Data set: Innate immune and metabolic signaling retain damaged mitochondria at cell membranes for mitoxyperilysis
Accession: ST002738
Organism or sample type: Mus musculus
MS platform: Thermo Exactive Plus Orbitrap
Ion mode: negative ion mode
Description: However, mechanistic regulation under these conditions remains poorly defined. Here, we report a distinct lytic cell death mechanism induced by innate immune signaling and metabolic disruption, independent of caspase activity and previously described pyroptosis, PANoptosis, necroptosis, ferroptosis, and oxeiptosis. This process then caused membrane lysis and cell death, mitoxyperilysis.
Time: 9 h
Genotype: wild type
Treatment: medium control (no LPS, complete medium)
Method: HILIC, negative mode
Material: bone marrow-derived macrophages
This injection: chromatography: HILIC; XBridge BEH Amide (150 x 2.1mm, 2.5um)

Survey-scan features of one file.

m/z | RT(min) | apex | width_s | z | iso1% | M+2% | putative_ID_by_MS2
176.928 | 15.25 | 6.4e6 | 9 | - | - | - |
456.851 | 15.25 | 5.5e6 | 7 | - | - | - |
514.810 | 15.25 | 4.7e6 | 7 | - | - | - |
480.896 | 15.25 | 4.3e6 | 9 | - | - | - |
400.890 | 15.25 | 4.1e6 | 9 | - | - | - |
102.957 | 15.25 | 3.1e6 | 11 | - | - | - |
396.981 | 15.25 | 2.5e6 | 18 | - | - | - |
342.931 | 15.25 | 2.1e6 | 7 | - | - | - |
260.928 | 15.25 | 1.6e6 | 9 | - | - | - |
362.982 | 15.29 | 6.0e7 | 18 | 1 | 7 | 31 |
280.979 | 15.29 | 4.2e7 | 16 | 1 | 5 | 29 |
198.976 | 15.29 | 1.7e7 | 11 | 1 | 4 | 30 |
420.940 | 15.29 | 1.3e7 | 9 | - | - | - |
502.943 | 15.29 | 7.4e6 | 9 | 1 | 11 | 60 |
422.937 | 15.29 | 7.0e6 | 9 | - | - | - |
584.947 | 15.29 | 6.6e6 | 7 | - | - | - |
127.001 | 15.29 | 6.2e6 | 27 | - | - | - |
586.944 | 15.29 | 4.2e6 | 7 | - | - | - |
666.951 | 15.29 | 4.1e6 | 9 | - | - | - |
215.033 | 15.29 | 3.0e6 | 18 | 1 | 7 | 33 |
668.947 | 15.29 | 2.9e6 | 9 | - | - | - |
230.047 | 15.29 | 2.4e6 | 16 | - | - | - |
642.906 | 15.29 | 1.6e6 | 7 | - | - | - |
430.969 | 15.29 | 1.6e6 | 9 | - | - | - |
348.966 | 15.29 | 1.5e6 | 7 | - | - | - |
724.910 | 15.29 | 1.4e6 | 7 | - | - | - |
171.028 | 15.29 | 1.3e6 | 25 | - | - | - |
454.940 | 15.29 | 1.2e6 | 16 | - | - | - |
444.985 | 15.32 | 4.5e7 | 18 | 1 | 10 | 31 |
526.987 | 15.32 | 2.9e7 | 18 | 1 | 12 | 29 |
608.991 | 15.32 | 1.7e7 | 18 | 1 | 15 | 29 |
690.997 | 15.32 | 1.2e7 | 18 | 1 | 16 | 28 |
123.902 | 15.32 | 3.3e6 | 14 | - | - | - |
132.868 | 15.32 | 2.7e6 | 20 | - | - | - |
125.900 | 15.32 | 1.9e6 | 16 | - | - | - |
134.865 | 15.32 | 1.4e6 | 22 | - | - | - |
209.004 | 15.32 | 1.3e6 | 56 | - | - | - |
773.001 | 15.36 | 4.8e6 | 20 | 1 | 25 | 32 |
855.004 | 15.36 | 3.8e6 | 18 | 1 | 26 | 28 |
478.984 | 15.40 | 4.8e6 | 20 | 1 | 12 | 19 |
373.011 | 15.44 | 4.3e6 | 22 | 1 | 14 | - |
455.013 | 15.44 | 3.6e6 | 22 | 1 | 12 | - |
291.007 | 15.44 | 3.5e6 | 50 | - | - | - |
537.016 | 15.44 | 3.0e6 | 25 | 1 | 13 | - |
701.025 | 15.44 | 1.5e6 | 20 | 1 | 22 | - |
387.026 | 15.47 | 2.3e8 | 59 | 1 | 11 | 2 |
305.023 | 15.47 | 2.1e8 | 59 | 1 | 9 | 1 |
469.029 | 15.47 | 1.7e8 | 56 | 1 | 13 | 3 |
551.031 | 15.47 | 1.3e8 | 54 | 1 | 15 | 3 |
223.020 | 15.47 | 1.0e8 | 59 | 1 | 6 | 1 |
633.037 | 15.47 | 8.1e7 | 54 | 1 | 17 | 4 |
717.046 | 15.47 | 2.8e6 | 18 | - | - | - |
619.021 | 15.47 | 2.0e6 | 22 | 1 | 18 | - |
444.084 | 15.55 | 1.3e7 | 11 | 1 | 13 | 2 |
526.086 | 15.55 | 1.0e7 | 11 | 1 | 16 | 3 |
608.090 | 15.55 | 7.1e6 | 11 | 1 | 18 | 4 |
690.096 | 15.55 | 6.1e6 | 11 | 1 | 18 | 4 |
772.100 | 15.55 | 4.6e6 | 11 | 1 | 21 | - |
174.030 | 15.55 | 2.5e6 | 11 | - | - | - |
854.104 | 15.55 | 1.4e6 | 11 | 1 | 30 | - |
198.075 | 15.59 | 4.8e7 | 13 | 1 | 6 | - |
116.072 | 15.59 | 3.4e7 | 13 | 1 | 4 | - |
362.081 | 15.59 | 1.3e7 | 11 | 1 | 10 | 2 |
262.069 | 15.59 | 6.8e6 | 13 | 1 | 8 | - |
280.078 | 15.59 | 6.7e6 | 13 | 1 | 10 | - |
448.058 | 15.59 | 2.0e6 | 16 | 1 | 13 | - |
530.060 | 15.59 | 2.0e6 | 18 | 1 | 17 | - |
612.065 | 15.59 | 1.9e6 | 16 | 1 | 23 | - |
366.055 | 15.59 | 1.9e6 | 16 | 1 | 15 | - |
284.051 | 15.59 | 1.7e6 | 16 | 1 | 10 | - |
255.132 | 15.59 | 1.7e6 | 9 | - | - | - |
694.069 | 15.59 | 1.4e6 | 18 | 1 | 28 | - |
426.076 | 15.59 | 1.3e6 | 16 | - | - | - |
202.049 | 15.59 | 1.3e6 | 13 | - | - | - |
344.073 | 15.59 | 1.2e6 | 18 | - | - | - |
124.007 | 15.62 | 3.3e8 | 11 | 1 | 2 | 6 |
206.010 | 15.62 | 9.0e7 | 11 | 1 | 3 | 3 |
180.067 | 15.62 | 3.0e7 | 13 | 1 | 7 | 15 | Tyrosine, C9H11NO3 [M-H]-
370.017 | 15.62 | 3.0e7 | 11 | 1 | 8 | 4 |
452.020 | 15.62 | 2.9e7 | 11 | 1 | 9 | 4 |
271.004 | 15.62 | 2.7e7 | 9 | - | - | - |
534.022 | 15.62 | 2.4e7 | 11 | 1 | 11 | 3 |
616.027 | 15.62 | 2.1e7 | 11 | 1 | 17 | 4 |
288.013 | 15.62 | 1.5e7 | 11 | 1 | 6 | 4 |
698.031 | 15.62 | 1.4e7 | 11 | 1 | 18 | 3 |
263.068 | 15.62 | 8.6e6 | 9 | - | - | - |
181.966 | 15.62 | 6.3e6 | 11 | - | - | - |
681.022 | 15.62 | 3.1e6 | 7 | - | - | - |
763.026 | 15.62 | 2.5e6 | 9 | - | - | - |
79.957 | 15.62 | 2.5e6 | 11 | - | - | - |
183.963 | 15.62 | 1.8e6 | 11 | - | - | - |
427.975 | 15.62 | 1.7e6 | 11 | - | - | - |
427.074 | 15.62 | 1.6e6 | 9 | - | - | - |
591.981 | 15.62 | 1.5e6 | 11 | - | - | - |
591.080 | 15.62 | 1.4e6 | 9 | - | - | - |
509.077 | 15.62 | 1.4e6 | 9 | - | - | - |
345.972 | 15.62 | 1.4e6 | 11 | - | - | - |
673.987 | 15.62 | 1.2e6 | 11 | - | - | - |
780.035 | 15.66 | 1.0e7 | 11 | 1 | 21 | - |
862.039 | 15.66 | 4.1e6 | 11 | 1 | 22 | - |
599.016 | 15.66 | 3.0e6 | 9 | - | - | - |
125.007 | 15.66 | 2.1e6 | 11 | - | - | - |
509.978 | 15.66 | 1.6e6 | 11 | - | - | - |
181.072 | 15.70 | 8.1e7 | 9 | 1 | 6 | 1 | C6H14O6 [M-H]-
217.048 | 15.70 | 1.8e6 | 9 | - | - | - |
196.059 | 15.77 | 4.9e6 | 11 | - | - | - |
114.056 | 15.77 | 3.4e6 | 11 | - | - | - |
524.071 | 15.77 | 1.4e6 | 11 | 1 | 19 | - |
606.074 | 15.77 | 1.3e6 | 11 | 1 | 20 | - |
688.080 | 15.77 | 1.2e6 | 11 | - | - | - |
215.033 | 15.81 | 1.2e7 | 20 | 1 | 6 | 30 |
360.065 | 15.81 | 1.7e6 | 11 | - | - | - |
442.068 | 15.81 | 1.6e6 | 11 | 1 | 14 | - |
797.045 | 15.85 | 1.9e7 | 32 | 1 | 21 | 6 |
879.048 | 15.85 | 1.0e7 | 32 | 1 | 27 | 8 |
321.080 | 15.85 | 2.0e6 | 23 | 1 | 12 | - |
167.021 | 15.89 | 2.9e6 | 9 | - | - | - |
715.041 | 15.92 | 5.8e7 | 54 | 1 | 19 | - |
172.036 | 16.00 | 4.7e6 | 9 | 2 | 11 | - |
179.056 | 16.04 | 4.9e7 | 23 | 1 | 5 | 1 |
89.024 | 16.04 | 3.0e7 | 23 | - | - | - |
71.013 | 16.04 | 1.7e7 | 23 | - | - | - |
113.024 | 16.04 | 1.4e7 | 23 | 1 | 4 | - |
101.024 | 16.04 | 1.1e7 | 23 | 1 | 3 | - |
119.035 | 16.04 | 1.1e7 | 23 | - | - | - |
161.046 | 16.04 | 8.8e6 | 23 | 1 | 6 | - |
143.035 | 16.04 | 4.9e6 | 23 | 1 | 6 | - |
153.017 | 16.04 | 3.6e6 | 11 | 1 | 5 | - |
239.077 | 16.04 | 3.3e6 | 23 | - | - | - |
85.029 | 16.04 | 2.5e6 | 23 | - | - | - |
131.035 | 16.04 | 2.4e6 | 23 | 1 | 3 | - |
149.046 | 16.04 | 1.8e6 | 20 | - | - | - |
87.009 | 16.04 | 1.7e6 | 23 | - | - | - |
671.075 | 16.04 | 1.3e6 | 11 | 1 | 21 | - |
753.081 | 16.04 | 1.3e6 | 11 | 1 | 27 | - |
261.059 | 16.04 | 1.2e6 | 23 | - | - | - |
141.017 | 16.08 | 5.0e8 | 59 | 1 | 5 | - |
245.043 | 16.11 | 2.4e6 | 11 | - | - | - |
647.108 | 16.19 | 3.1e7 | 16 | 1 | 20 | 4 |
729.112 | 16.19 | 2.6e7 | 16 | 1 | 21 | 4 |
811.116 | 16.19 | 1.5e7 | 16 | 1 | 28 | 5 |
893.120 | 16.19 | 7.2e6 | 9 | 1 | 30 | - |
623.064 | 16.19 | 1.4e6 | 13 | - | - | - |
483.100 | 16.23 | 8.7e7 | 13 | 1 | 12 | 3 |
565.104 | 16.23 | 4.6e7 | 13 | 1 | 17 | 3 |
377.053 | 16.23 | 2.7e6 | 11 | - | - | - |
459.056 | 16.23 | 2.5e6 | 11 | 1 | 17 | 34 |
541.058 | 16.23 | 1.7e6 | 11 | - | - | - |
237.091 | 16.26 | 2.4e9 | 9 | 1 | 8 | 4 |
319.094 | 16.26 | 7.6e8 | 11 | 1 | 10 | 4 |
497.172 | 16.26 | 2.8e8 | 9 | 1 | 17 | 8 |
401.098 | 16.26 | 1.1e8 | 11 | 1 | 10 | 3 |
661.179 | 16.26 | 3.9e7 | 9 | 1 | 23 | 6 |
79.957 | 16.26 | 3.4e7 | 7 | - | - | - |
579.175 | 16.26 | 3.1e7 | 9 | 1 | 20 | - |
743.183 | 16.26 | 1.8e7 | 9 | 1 | 27 | 6 |
295.050 | 16.26 | 1.7e7 | 11 | 1 | 6 | 28 |
839.260 | 16.26 | 1.2e7 | 9 | - | - | - |
825.187 | 16.26 | 8.7e6 | 11 | 1 | 34 | - |
305.079 | 16.26 | 5.7e6 | 11 | 1 | 10 | - |
238.089 | 16.26 | 5.7e6 | 11 | - | - | - |
93.972 | 16.26 | 1.6e6 | 9 | - | - | - |
79.957 | 16.30 | 1.6e7 | 13 | - | - | - |
238.092 | 16.30 | 5.5e6 | 11 | - | - | - |
116.973 | 16.37 | 9.5e6 | 34 | - | - | - |
446.982 | 16.37 | 1.8e6 | 34 | - | - | - |
362.982 | 16.41 | 6.4e6 | 32 | 1 | 9 | 35 |
444.985 | 16.41 | 5.5e6 | 34 | - | - | - |
526.987 | 16.41 | 4.7e6 | 34 | 1 | 14 | 28 |
280.978 | 16.41 | 4.2e6 | 34 | 1 | 6 | 30 |
608.991 | 16.41 | 3.3e6 | 34 | - | - | - |
291.007 | 16.41 | 2.0e6 | 34 | - | - | - |
773.001 | 16.41 | 1.3e6 | 30 | - | - | - |
880.052 | 16.45 | 3.0e6 | 32 | - | - | - |
455.013 | 16.45 | 2.4e6 | 34 | - | - | - |
289.081 | 16.49 | 1.4e6 | 12 | - | - | - |
690.997 | 16.53 | 2.6e6 | 34 | 1 | 21 | - |
537.016 | 16.53 | 2.1e6 | 34 | - | - | - |
211.082 | 16.53 | 1.3e6 | 9 | - | - | - |
127.001 | 16.57 | 3.0e6 | 16 | 1 | 3 | - |
373.011 | 16.57 | 2.8e6 | 34 | - | - | - |
478.984 | 16.57 | 1.9e6 | 34 | 1 | 16 | - |
198.975 | 16.57 | 1.5e6 | 34 | 1 | 4 | - |
60.017 | 16.64 | 2.0e6 | 23 | - | - | - |
701.025 | 16.64 | 1.3e6 | 32 | - | - | - |
143.021 | 16.68 | 3.8e6 | 191 | 1 | 6 | - |
797.044 | 16.72 | 2.5e7 | 32 | 1 | 22 | - |
716.044 | 16.72 | 1.5e7 | 34 | 1 | 28 | - |
469.029 | 16.76 | 1.9e8 | 34 | 1 | 14 | - |
551.031 | 16.76 | 1.6e8 | 34 | 1 | 16 | - |
223.020 | 16.76 | 1.1e8 | 34 | - | - | - |
388.030 | 16.76 | 2.9e7 | 34 | 1 | 17 | - |
306.026 | 16.76 | 2.1e7 | 34 | - | - | - |
634.040 | 16.76 | 1.7e7 | 34 | - | - | - |
190.016 | 16.76 | 8.3e6 | 9 | 1 | 4 | - |
436.025 | 16.76 | 4.4e6 | 9 | 1 | 11 | - |
354.022 | 16.76 | 4.1e6 | 9 | - | - | - |
600.031 | 16.76 | 3.5e6 | 9 | 1 | 17 | - |
518.027 | 16.76 | 3.5e6 | 9 | 1 | 13 | - |
108.012 | 16.76 | 3.0e6 | 12 | - | - | - |
682.036 | 16.76 | 2.5e6 | 9 | 1 | 21 | - |
764.041 | 16.76 | 2.1e6 | 14 | 1 | 21 | - |
272.018 | 16.76 | 1.4e6 | 9 | - | - | - |
838.048 | 16.76 | 1.3e6 | 32 | 1 | 32 | - |
225.024 | 16.76 | 1.3e6 | 34 | - | - | - |
619.021 | 16.80 | 1.4e6 | 34 | - | - | - |
308.099 | 16.91 | 2.8e6 | 12 | 1 | 12 | - |
416.053 | 16.95 | 1.2e7 | 11 | 1 | 10 | - |
334.050 | 16.95 | 1.1e7 | 11 | 1 | 7 | - |
498.055 | 16.95 | 9.5e6 | 11 | 1 | 15 | - |
580.059 | 16.95 | 9.1e6 | 11 | 1 | 16 | - |
662.063 | 16.95 | 7.5e6 | 11 | 1 | 16 | - |
744.067 | 16.95 | 6.0e6 | 11 | 1 | 21 | - |
252.046 | 16.95 | 4.3e6 | 11 | - | - | - |
826.071 | 16.95 | 2.3e6 | 11 | 1 | 32 | - |
170.044 | 16.99 | 2.6e7 | 14 | 1 | 5 | 1 |
241.092 | 17.03 | 2.7e6 | 9 | - | - | - |
733.112 | 17.03 | 1.4e6 | 9 | - | - | - |
212.065 | 17.06 | 1.0e8 | 11 | 1 | 5 | 1 |
88.040 | 17.06 | 4.4e7 | 11 | 1 | 3 | - |
458.074 | 17.06 | 3.6e7 | 11 | 1 | 12 | 2 |
376.072 | 17.06 | 3.5e7 | 11 | 1 | 8 | 1 |
540.077 | 17.06 | 3.2e7 | 11 | 1 | 14 | 3 |
622.082 | 17.06 | 3.0e7 | 11 | 1 | 17 | 4 |
130.062 | 17.06 | 2.9e7 | 11 | 1 | 4 | - |
704.086 | 17.06 | 2.4e7 | 11 | 1 | 19 | 5 |
294.068 | 17.06 | 2.0e7 | 11 | 1 | 6 | - |
283.113 | 17.06 | 9.9e6 | 9 | 1 | 8 | - |
693.131 | 17.06 | 4.8e6 | 9 | 1 | 23 | - |
611.128 | 17.06 | 4.8e6 | 9 | 1 | 20 | - |
529.122 | 17.06 | 4.2e6 | 9 | 1 | 17 | - |
775.135 | 17.06 | 4.0e6 | 9 | - | - | - |
447.120 | 17.06 | 3.6e6 | 9 | - | - | - |
857.139 | 17.06 | 2.5e6 | 9 | 1 | 33 | - |
365.117 | 17.06 | 2.4e6 | 9 | - | - | - |
188.021 | 17.06 | 1.8e6 | 9 | - | - | - |
786.090 | 17.10 | 1.4e7 | 11 | 1 | 24 | 6 |
868.094 | 17.10 | 5.7e6 | 11 | 1 | 28 | - |
60.017 | 17.14 | 1.8e6 | 32 | - | - | - |
715.041 | 17.22 | 7.5e7 | 34 | - | - | - |
307.027 | 17.22 | 3.2e6 | 121 | - | - | - |
127.001 | 17.22 | 2.7e6 | 64 | - | - | - |
799.050 | 17.22 | 1.5e6 | 34 | 1 | 22 | - |
387.026 | 17.25 | 2.5e8 | 119 | - | - | - |
633.037 | 17.25 | 9.9e7 | 48 | - | - | - |
879.048 | 17.25 | 1.3e7 | 32 | - | - | - |
471.033 | 17.25 | 5.1e6 | 57 | 1 | 12 | - |
553.036 | 17.25 | 5.1e6 | 48 | - | - | - |
635.042 | 17.25 | 4.0e6 | 34 | 1 | 15 | - |
305.023 | 17.29 | 2.3e8 | 124 | - | - | - |
528.066 | 17.29 | 5.8e6 | 16 | 1 | 16 | 4 |
205.083 | 17.29 | 2.8e6 | 7 | - | - | - |
774.079 | 17.29 | 2.6e6 | 16 | 1 | 21 | 6 |
287.086 | 17.29 | 1.9e6 | 7 | - | - | - |
200.054 | 17.33 | 4.6e7 | 18 | 1 | 5 | 1 |
118.051 | 17.33 | 1.9e7 | 18 | 1 | 4 | - |
364.060 | 17.33 | 7.9e6 | 16 | 1 | 10 | 1 |
446.063 | 17.33 | 7.5e6 | 16 | 1 | 12 | 3 |
224.023 | 17.33 | 6.6e6 | 136 | - | - | - |
282.057 | 17.33 | 4.4e6 | 18 | 1 | 10 | - |
610.071 | 17.33 | 4.3e6 | 18 | 1 | 19 | 5 |
259.091 | 17.33 | 4.0e6 | 16 | 1 | 10 | - |
692.075 | 17.33 | 3.3e6 | 16 | 1 | 21 | 4 |
346.056 | 17.37 | 2.8e7 | 11 | 1 | 10 | 1 | C10H13N5O7P-
428.059 | 17.37 | 5.0e6 | 11 | 1 | 12 | - |
532.043 | 17.37 | 3.1e6 | 14 | 1 | 16 | - |
614.048 | 17.37 | 2.6e6 | 11 | 1 | 21 | - |
696.052 | 17.37 | 1.7e6 | 14 | 1 | 21 | - |
510.061 | 17.37 | 1.7e6 | 11 | 1 | 16 | - |
133.014 | 17.37 | 1.6e6 | 18 | - | - | - |
778.056 | 17.37 | 1.5e6 | 14 | 1 | 23 | - |
450.041 | 17.37 | 1.5e6 | 14 | 1 | 13 | - |
382.135 | 17.41 | 2.6e6 | 11 | 1 | 16 | - |
442.157 | 17.41 | 2.2e6 | 11 | 1 | 17 | - |
303.070 | 17.41 | 1.6e6 | 11 | 1 | 17 | - |
363.091 | 17.41 | 1.5e6 | 11 | - | - | - |
170.044 | 17.44 | 1.4e7 | 9 | 1 | 4 | - |
416.053 | 17.44 | 6.5e6 | 11 | 1 | 15 | - |
498.055 | 17.44 | 5.6e6 | 11 | 1 | 16 | - |
334.050 | 17.44 | 5.3e6 | 11 | 1 | 9 | - |
580.059 | 17.44 | 5.3e6 | 11 | 1 | 17 | - |
662.063 | 17.44 | 5.1e6 | 11 | 1 | 16 | - |
88.040 | 17.44 | 5.0e6 | 11 | - | - | - |
744.067 | 17.44 | 3.4e6 | 11 | 1 | 23 | - |
281.088 | 17.44 | 2.8e6 | 11 | 1 | 9 | - |
179.056 | 17.44 | 2.7e6 | 11 | - | - | - |
252.046 | 17.44 | 1.8e6 | 11 | - | - | - |
826.071 | 17.44 | 1.5e6 | 11 | - | - | - |
263.077 | 17.44 | 1.5e6 | 14 | 1 | 12 | - |
156.028 | 17.52 | 1.5e7 | 14 | 1 | 3 | - |
402.037 | 17.52 | 9.6e6 | 14 | 1 | 12 | - |
320.034 | 17.52 | 8.0e6 | 14 | 1 | 7 | - |
484.040 | 17.52 | 8.0e6 | 14 | 1 | 13 | 3 |
74.024 | 17.52 | 7.2e6 | 11 | - | - | - |
566.043 | 17.52 | 7.2e6 | 14 | 1 | 18 | - |
648.047 | 17.52 | 6.6e6 | 11 | 1 | 16 | 4 |
730.051 | 17.52 | 5.4e6 | 14 | 1 | 19 | 7 |
238.031 | 17.52 | 2.5e6 | 14 | 1 | 11 | - |
812.055 | 17.52 | 2.0e6 | 14 | 1 | 22 | - |
191.067 | 17.63 | 2.2e6 | 9 | - | - | - |
273.070 | 17.63 | 1.3e6 | 9 | - | - | - |
306.076 | 17.67 | 7.8e7 | 9 | 1 | 9 | 4 |
328.058 | 17.67 | 2.6e7 | 9 | 1 | 9 | 4 |
410.062 | 17.67 | 1.9e7 | 9 | 1 | 10 | 4 |
432.043 | 17.67 | 1.8e7 | 9 | 1 | 11 | 4 |
350.040 | 17.67 | 1.4e7 | 9 | 1 | 8 | 4 |
514.046 | 17.67 | 1.4e7 | 9 | 1 | 15 | 3 |
596.050 | 17.67 | 9.7e6 | 9 | 1 | 17 | - |
678.055 | 17.67 | 5.1e6 | 9 | 1 | 22 | - |
760.059 | 17.67 | 3.3e6 | 9 | 1 | 21 | - |
623.062 | 17.67 | 3.2e6 | 7 | - | - | - |
842.063 | 17.67 | 2.1e6 | 9 | 1 | 29 | - |
427.013 | 17.67 | 1.9e6 | 13 | 1 | 16 | - |
705.066 | 17.67 | 1.6e6 | 7 | - | - | - |
541.057 | 17.67 | 1.6e6 | 7 | - | - | - |
146.046 | 17.71 | 1.1e8 | 9 | 1 | 6 | 1 |
168.028 | 17.71 | 5.2e7 | 9 | 1 | 3 | - |
250.031 | 17.71 | 3.2e7 | 9 | 1 | 6 | - |
128.035 | 17.71 | 2.0e7 | 9 | 1 | 4 | - |
578.044 | 17.71 | 1.9e7 | 9 | 1 | 17 | - |
332.034 | 17.71 | 1.6e7 | 9 | 1 | 8 | - |
496.040 | 17.71 | 1.6e7 | 9 | 1 | 14 | - |
414.037 | 17.71 | 1.4e7 | 9 | 1 | 10 | - |
323.029 | 17.71 | 1.4e7 | 13 | 1 | 9 | - |
660.047 | 17.71 | 1.2e7 | 9 | 1 | 18 | - |
228.049 | 17.71 | 9.2e6 | 9 | - | - | - |
742.051 | 17.71 | 8.5e6 | 11 | 1 | 18 | 6 |
824.055 | 17.71 | 3.9e6 | 11 | 1 | 19 | - |
687.060 | 17.71 | 2.7e6 | 9 | - | - | - |
102.056 | 17.71 | 2.3e6 | 11 | - | - | - |
769.064 | 17.71 | 2.3e6 | 7 | - | - | - |
523.050 | 17.71 | 2.2e6 | 9 | - | - | - |
345.011 | 17.71 | 1.9e6 | 16 | - | - | - |
851.068 | 17.71 | 1.5e6 | 7 | - | - | - |
555.078 | 17.78 | 1.0e7 | 11 | 1 | 15 | - |
719.086 | 17.78 | 5.7e6 | 11 | 1 | 20 | - |
316.117 | 17.78 | 4.7e6 | 9 | - | - | - |
801.090 | 17.78 | 3.2e6 | 11 | 1 | 22 | - |
242.080 | 17.78 | 2.6e6 | 9 | - | - | - |
413.053 | 17.78 | 1.8e6 | 11 | - | - | - |
398.120 | 17.78 | 1.4e6 | 9 | - | - | - |
480.123 | 17.78 | 1.3e6 | 9 | - | - | - |
227.065 | 17.82 | 7.1e7 | 14 | 1 | 6 | 1 |
145.062 | 17.82 | 6.6e7 | 14 | 1 | 5 | - |
391.071 | 17.82 | 1.5e7 | 11 | 1 | 10 | - |
309.068 | 17.82 | 1.3e7 | 14 | 1 | 9 | - |
473.074 | 17.82 | 1.1e7 | 11 | 1 | 14 | 3 |
127.051 | 17.82 | 8.1e6 | 9 | 1 | 4 | - | C5H7N2O2-
637.082 | 17.82 | 7.0e6 | 11 | 1 | 19 | 4 |
347.040 | 17.82 | 5.4e6 | 11 | 1 | 8 | - |
399.144 | 17.82 | 4.7e6 | 9 | 1 | 20 | - |
313.113 | 17.82 | 2.4e6 | 9 | - | - | - |
580.047 | 17.82 | 1.6e6 | 11 | 1 | 14 | - |
369.022 | 17.82 | 1.6e6 | 9 | - | - | - |
331.050 | 17.82 | 1.3e6 | 11 | - | - | - |
481.147 | 17.82 | 1.3e6 | 9 | - | - | - |
564.028 | 17.86 | 4.2e6 | 14 | 1 | 14 | - |
214.033 | 17.86 | 3.9e6 | 7 | - | - | - |
646.032 | 17.86 | 3.8e6 | 11 | 1 | 20 | - |
728.036 | 17.86 | 3.3e6 | 16 | 1 | 18 | - |
558.065 | 17.86 | 2.3e6 | 9 | 1 | 23 | - |
88.040 | 17.86 | 2.2e6 | 9 | - | - | - |
810.040 | 17.86 | 1.5e6 | 14 | 1 | 19 | - |
132.030 | 17.89 | 4.9e7 | 9 | 1 | 4 | - |
96.970 | 17.89 | 3.3e7 | 14 | - | - | - |
282.958 | 17.89 | 3.1e7 | 16 | 1 | 3 | 1 |
364.961 | 17.89 | 2.0e7 | 18 | 1 | 6 | 1 |
178.973 | 17.89 | 1.9e7 | 14 | 1 | 1 | - |
236.015 | 17.89 | 1.6e7 | 9 | 1 | 4 | - |
446.964 | 17.89 | 1.5e7 | 18 | 1 | 7 | 2 |
78.959 | 17.89 | 8.1e6 | 14 | - | - | - |
318.018 | 17.89 | 6.7e6 | 9 | 1 | 8 | - |
260.976 | 17.89 | 6.4e6 | 14 | 1 | 5 | - |
200.955 | 17.89 | 4.5e6 | 14 | - | - | - |
400.021 | 17.89 | 4.0e6 | 9 | 1 | 13 | - |
482.024 | 17.89 | 3.8e6 | 9 | 1 | 12 | - |
342.895 | 17.89 | 2.8e6 | 11 | - | - | - |
154.012 | 17.89 | 2.7e6 | 9 | - | - | - |
424.898 | 17.89 | 2.3e6 | 11 | - | - | - |
506.901 | 17.89 | 2.0e6 | 11 | - | - | - |
588.905 | 17.89 | 1.4e6 | 11 | - | - | - |
550.948 | 17.89 | 1.3e6 | 20 | 1 | 11 | - |
528.966 | 17.93 | 8.7e6 | 20 | 1 | 12 | 3 |
610.972 | 17.93 | 4.9e6 | 23 | 1 | 14 | 3 |
229.012 | 17.93 | 3.4e6 | 11 | 1 | 2 | - |
714.958 | 17.93 | 3.4e6 | 25 | 1 | 18 | - |
632.954 | 17.93 | 3.3e6 | 23 | - | - | - |
878.966 | 17.93 | 1.6e6 | 27 | 1 | 17 | - |
272.086 | 17.93 | 1.3e6 | 11 | - | - | - |
186.038 | 17.97 | 3.1e7 | 16 | 1 | 4 | 1 |
104.035 | 17.97 | 1.4e7 | 14 | - | - | - |
302.534 | 17.97 | 1.2e7 | 9 | - | - | - |
432.048 | 17.97 | 5.7e6 | 14 | 1 | 11 | - |
350.045 | 17.97 | 5.3e6 | 14 | 1 | 11 | - |
313.525 | 17.97 | 3.8e6 | 9 | 2 | 20 | - |
596.054 | 17.97 | 3.4e6 | 14 | 1 | 16 | - |
268.041 | 17.97 | 3.3e6 | 11 | 1 | 8 | - |
231.060 | 17.97 | 2.3e6 | 11 | - | - | - |
628.058 | 17.97 | 2.1e6 | 14 | 1 | 15 | - |
303.035 | 17.97 | 1.9e6 | 9 | - | - | - |
